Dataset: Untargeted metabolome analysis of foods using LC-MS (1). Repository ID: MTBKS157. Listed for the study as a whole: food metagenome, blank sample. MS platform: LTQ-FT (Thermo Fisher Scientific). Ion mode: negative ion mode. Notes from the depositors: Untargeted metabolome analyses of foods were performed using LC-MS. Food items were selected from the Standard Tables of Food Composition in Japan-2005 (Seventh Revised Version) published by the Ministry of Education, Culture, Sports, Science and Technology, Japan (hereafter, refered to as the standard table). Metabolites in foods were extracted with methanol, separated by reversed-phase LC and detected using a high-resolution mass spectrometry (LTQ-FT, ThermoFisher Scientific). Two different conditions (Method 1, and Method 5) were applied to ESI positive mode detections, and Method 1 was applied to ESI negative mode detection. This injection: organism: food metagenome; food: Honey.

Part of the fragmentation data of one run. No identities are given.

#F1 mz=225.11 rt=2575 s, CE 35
82.99	4
94.98	1
121.10	1
137.04	2
147.12	1
160.93	1
163.22	6
165.12	15
178.95	100
181.09	42
207.11	5

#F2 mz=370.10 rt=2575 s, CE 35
323.10	26
324.13	100

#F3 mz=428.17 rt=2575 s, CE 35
280.18	26
281.18	17
324.11	100
325.12	51
339.05	1
369.23	2
383.23	1

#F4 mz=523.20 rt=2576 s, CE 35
199.08	47
200.10	33
201.14	80
272.08	9
303.17	9
344.20	26
345.25	57
361.16	36
362.17	88
363.24	100
404.24	11
405.30	33
434.29	15
435.34	69
464.23	24
465.22	33
506.22	43
507.23	63

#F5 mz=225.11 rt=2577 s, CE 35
82.97	1
137.05	2
163.02	5
165.10	10
178.93	100
181.06	35
207.02	4

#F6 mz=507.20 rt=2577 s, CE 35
201.04	9
255.28	7
309.20	8
326.35	10
327.30	17
345.22	100
363.41	15
386.98	8
411.30	10
416.42	14
417.23	12
447.23	12
459.44	8
461.19	8
462.65	8
471.17	13
489.23	54
490.17	8

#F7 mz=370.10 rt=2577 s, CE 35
323.28	29
324.14	100
326.18	2
352.11	1

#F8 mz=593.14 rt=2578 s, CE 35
255.01	23
257.07	11
269.19	7
284.05	90
285.09	100
309.12	4
327.16	7
339.15	4
351.12	4
381.09	7
393.08	12
429.25	43
445.22	5
447.11	17
473.18	10
547.31	9
549.16	3
575.28	4

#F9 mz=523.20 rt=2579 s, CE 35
199.15	28
200.09	23
201.14	73
243.13	6
302.24	6
343.06	6
344.12	18
345.24	44
361.17	21
362.15	44
363.24	100
405.28	24
434.38	13
435.30	54
464.38	14
465.31	24
506.29	34
507.23	48

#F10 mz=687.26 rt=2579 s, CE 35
201.08	33
221.10	11
225.17	3
255.32	3
262.68	5
323.14	7
345.30	7
363.23	18
405.23	4
465.23	8
503.27	100
507.36	10
524.72	9
525.39	37
597.25	7
627.22	6
668.88	13
669.60	4

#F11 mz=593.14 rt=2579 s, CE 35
227.02	3
251.09	3
255.04	19
256.96	9
269.02	5
284.08	97
285.07	100
286.22	3
309.17	4
327.18	7
381.21	7
393.23	9
411.07	3
429.10	42
447.24	16
473.18	10
547.17	11
575.27	3

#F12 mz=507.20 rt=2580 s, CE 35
183.10	19
254.86	9
309.24	19
325.16	21
326.35	10
327.29	48
345.27	100
363.24	43
387.25	23
399.43	9
411.02	19
417.26	37
445.04	8
461.15	14
463.32	18
487.20	13
489.23	98
490.41	15

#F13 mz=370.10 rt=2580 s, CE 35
160.87	1
161.98	1
282.16	1
323.09	24
324.22	100

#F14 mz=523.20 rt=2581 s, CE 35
199.07	17
200.10	11
201.05	67
243.14	8
303.24	13
343.17	4
344.28	12
345.27	54
361.23	7
362.29	23
363.21	100
405.28	23
434.26	4
435.25	27
464.46	9
465.28	18
506.17	10
507.20	39

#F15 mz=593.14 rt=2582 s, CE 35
227.13	3
229.18	3
255.15	18
257.06	12
269.22	3
284.03	100
285.09	91
326.32	3
327.15	9
339.17	4
351.28	3
381.12	7
393.23	7
411.23	5
429.25	46
447.12	15
473.29	9
547.16	3

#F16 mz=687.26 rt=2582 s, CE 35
201.16	57
221.03	13
237.24	6
262.97	5
280.98	3
323.20	4
344.33	3
345.22	15
363.25	17
451.21	3
465.39	5
503.30	100
507.29	10
524.42	4
525.27	33
533.30	7
668.52	4
669.33	26

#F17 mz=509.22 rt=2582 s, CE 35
161.08	4
185.07	5
256.92	3
303.18	25
310.42	3
329.30	17
334.84	3
341.33	10
347.16	100
353.40	3
373.25	4
413.30	3
419.25	8
449.27	8
463.33	6
465.38	18
491.32	78
492.43	5

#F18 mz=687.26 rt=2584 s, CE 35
201.06	100
220.99	26
225.19	11
237.27	7
263.03	6
272.90	6
345.26	25
363.21	31
465.18	14
503.21	95
507.05	10
525.28	47
533.02	8
597.24	12
627.19	9
643.38	9
655.07	7
669.29	39

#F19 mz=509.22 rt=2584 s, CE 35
185.14	9
269.18	4
271.92	4
303.21	13
327.01	5
329.30	15
341.28	34
347.23	100
388.28	4
401.26	5
417.22	5
421.05	9
449.13	6
463.20	17
465.35	23
490.28	4
491.33	57
492.32	5

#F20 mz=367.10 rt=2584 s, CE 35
173.03	5
191.01	100
193.09	5
277.12	2
321.15	2

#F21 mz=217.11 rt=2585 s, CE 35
137.08	3
143.09	1
155.04	30
157.00	100
181.15	3
199.15	62

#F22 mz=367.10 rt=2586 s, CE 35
173.00	7
191.04	100
193.03	6
277.28	1

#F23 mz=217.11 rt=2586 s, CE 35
137.10	4
155.08	28
157.01	100
181.17	2
199.05	55

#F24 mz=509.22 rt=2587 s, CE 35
185.13	7
283.35	4
303.26	6
329.11	14
341.19	39
343.18	3
346.09	8
347.25	100
389.20	6
418.17	4
419.38	4
447.31	4
448.83	7
463.26	15
465.14	14
490.32	7
491.25	54
492.15	4

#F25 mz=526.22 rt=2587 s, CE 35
201.08	100
202.09	34
243.23	6
264.09	5
303.10	17
304.09	16
345.15	39
346.14	53
363.18	88
364.24	84
405.31	14
406.32	17
435.27	15
436.19	15
465.26	13
466.30	21
507.30	35
508.23	41

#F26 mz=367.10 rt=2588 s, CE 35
172.96	6
191.00	100
193.08	5
277.14	2
321.23	1

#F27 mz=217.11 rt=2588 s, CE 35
137.11	4
155.07	28
157.04	100
181.06	3
199.04	56

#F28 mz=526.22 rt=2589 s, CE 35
201.17	100
202.13	58
243.14	8
262.99	6
264.04	7
303.12	18
304.27	20
345.13	38
346.25	71
363.17	74
364.17	96
405.40	7
406.26	29
436.32	28
465.07	6
466.15	32
507.38	10
508.30	63

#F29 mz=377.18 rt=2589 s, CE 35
125.20	3
131.00	4
160.99	9
179.00	20
198.97	10
203.12	8
215.16	11
219.19	3
317.13	4
319.18	11
331.11	100
331.85	4
333.23	10
341.08	12
345.38	3
357.36	3
359.25	19
360.17	4

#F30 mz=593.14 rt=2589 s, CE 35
255.04	23
256.02	4
257.06	9
284.07	100
285.05	91
286.06	12
327.20	8
339.51	3
351.23	3
393.13	9
411.06	5
429.16	51
430.21	13
446.78	5
447.42	8
448.26	4
473.30	9
547.30	3
